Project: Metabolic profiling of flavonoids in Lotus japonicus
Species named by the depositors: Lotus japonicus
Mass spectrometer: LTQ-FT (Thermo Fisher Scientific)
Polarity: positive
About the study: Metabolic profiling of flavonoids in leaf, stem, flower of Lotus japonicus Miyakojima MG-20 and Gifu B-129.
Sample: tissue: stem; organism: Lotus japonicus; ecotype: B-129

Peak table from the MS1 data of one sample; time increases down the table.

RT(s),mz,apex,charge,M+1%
23,235.1805,3.8e4,-,-
31,377.0416,2.2e4,-,-
31,224.1857,1.1e4,-,-
35,304.6409,2.4e4,-,-
35,563.3461,8.2e3,-,-
35,1185.6489,6.4e3,-,-
35,405.7105,5.8e3,-,-
35,367.2381,4.7e3,-,-
39,1102.6289,3.6e3,-,-
42,382.0294,9.6e3,-,-
46,821.9081,1.5e4,-,-
46,272.1913,1.2e4,-,-
46,377.0356,2.8e3,-,-
50,559.8705,5.5e3,-,-
50,1125.7472,4.9e3,-,-
54,378.0456,3.0e3,-,-
57,380.0270,6.1e3,-,-
57,611.2739,4.0e3,-,-
61,560.3656,6.1e3,-,-
61,1101.6272,5.8e3,-,-
61,1124.7881,4.7e3,-,-
65,563.3348,3.6e3,-,-
76,378.0305,1.9e4,-,-
76,550.8421,1.3e4,-,-
76,250.2094,1.3e4,-,-
76,252.2169,7.0e3,-,-
76,280.9236,6.3e3,-,-
76,374.9022,4.7e3,-,-
76,324.2070,3.4e3,-,-
80,235.1804,3.4e4,-,-
80,1087.6823,5.7e3,-,-
80,559.3548,4.9e3,-,-
84,377.0416,2.1e4,-,-
84,1120.6864,5.3e3,-,-
84,1103.2155,4.1e3,-,-
84,224.7348,4.0e3,-,-
88,818.4131,1.2e4,-,-
92,270.1366,4.5e3,-,-
95,573.3788,5.0e3,-,-
99,267.2359,9.2e3,-,-
